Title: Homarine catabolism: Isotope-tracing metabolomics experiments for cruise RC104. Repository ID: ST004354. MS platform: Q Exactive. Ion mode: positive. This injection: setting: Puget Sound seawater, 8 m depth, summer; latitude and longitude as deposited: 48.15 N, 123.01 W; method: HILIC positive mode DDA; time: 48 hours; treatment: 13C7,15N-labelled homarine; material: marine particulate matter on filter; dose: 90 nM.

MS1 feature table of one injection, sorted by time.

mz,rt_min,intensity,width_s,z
100.0508,24.19,1.7e4,14,-
497.8293,24.19,1.2e4,7,-
139.0976,24.19,1.1e4,17,-
92.0432,24.19,1.1e4,26,-
366.8757,24.21,1.1e4,10,-
654.7771,24.21,1.0e4,6,-
104.0494,24.23,1.5e4,22,-
399.8539,24.23,1.3e4,8,-
261.1428,24.25,4.3e4,60,-
214.9018,24.25,2.6e4,9,-
102.5358,24.25,2.2e4,51,-
232.1126,24.25,1.8e4,47,-
172.1522,24.25,1.6e4,5,-
199.1691,24.25,1.1e4,49,-
127.0865,24.27,2.1e4,31,-
550.8241,24.27,1.5e4,9,-
89.0601,24.27,1.1e4,32,-
70.0132,24.27,1.1e4,13,-
136.0214,24.30,1.9e4,52,-
156.0766,24.30,1.9e4,18,-
180.0726,24.30,1.6e4,17,-
123.6574,24.30,1.3e4,9,-
98.9906,24.32,5.0e4,20,-
142.0037,24.32,4.3e4,35,-
125.0709,24.32,3.1e4,15,-
86.0969,24.32,1.5e4,14,-
62.0493,24.32,1.3e4,9,-
109.0762,24.32,1.3e4,9,-
158.1537,24.32,1.2e4,20,-
180.9394,24.34,6.6e4,37,-
80.9802,24.34,5.4e4,20,-
128.9795,24.34,4.9e4,15,-
138.9826,24.34,3.8e4,13,-
128.1183,24.34,3.0e4,11,-
128.0818,24.34,2.6e4,18,-
116.0707,24.34,2.4e4,11,-
141.9959,24.34,2.4e4,11,-
175.0534,24.34,2.4e4,16,-
166.9218,24.34,2.3e4,11,-
75.0640,24.34,2.2e4,21,-
402.8622,24.34,1.7e4,9,-
177.9761,24.34,1.6e4,15,-
184.9198,24.34,1.5e4,6,-
350.8982,24.35,5.1e4,27,-
91.0420,24.35,4.9e4,43,-
392.8548,24.35,3.1e4,24,-
234.0766,24.35,2.8e4,14,-
136.9707,24.35,2.3e4,88,-
164.1360,24.35,2.2e4,11,-
142.0973,24.35,2.1e4,15,-
155.9942,24.35,1.9e4,20,-
245.9270,24.35,1.9e4,8,-
317.0775,24.35,1.7e4,20,-
234.1148,24.35,1.4e4,52,-
79.0184,24.37,3.1e4,8,-
217.1066,24.37,2.0e4,38,-
210.8716,24.37,1.8e4,8,-
131.0814,24.37,1.7e4,63,-
213.2811,24.38,3.3e4,15,-
139.9628,24.38,3.2e4,12,-
482.8414,24.38,2.9e4,12,-
304.2477,24.38,2.6e4,15,-
128.9295,24.38,2.2e4,4,-
62.8532,24.38,2.0e4,8,-
181.0431,24.38,1.4e4,12,-
138.9686,24.40,3.1e4,13,-
480.8469,24.40,3.1e4,4,-
123.6348,24.40,1.5e4,13,-
134.1174,24.41,4.5e4,22,-
205.9347,24.41,3.4e4,13,-
67.0423,24.41,2.7e4,12,-
376.8773,24.41,2.6e4,17,-
94.5439,24.41,2.4e4,16,-
186.9118,24.41,2.2e4,8,-
71.0297,24.41,1.9e4,15,-
96.0447,24.41,1.8e4,32,-
179.0101,24.43,4.4e4,26,-
116.0819,24.43,3.8e4,15,-
78.9562,24.43,3.5e4,19,-
114.9679,24.43,2.4e4,28,-
92.0369,24.43,2.1e4,24,-
162.9993,24.43,2.0e4,12,-
105.0449,24.45,4.7e4,16,-
95.5459,24.45,2.7e4,7,-
128.9698,24.47,5.5e4,7,-
145.0970,24.47,4.7e4,55,-
166.9218,24.47,4.4e4,8,-
80.9483,24.47,4.2e4,5,-
571.8094,24.47,2.3e4,16,-
206.9431,24.47,2.3e4,18,-
245.9269,24.49,4.9e4,9,-
466.8491,24.49,4.6e4,8,-
99.0556,24.49,4.4e4,30,-
123.0097,24.49,4.3e4,17,-
111.0553,24.49,2.8e4,17,-
210.0581,24.50,6.0e4,54,-
180.9637,24.50,5.6e4,18,-
206.9143,24.50,3.4e4,11,-
229.0719,24.50,2.7e4,17,-
273.1262,24.52,3.2e4,23,-
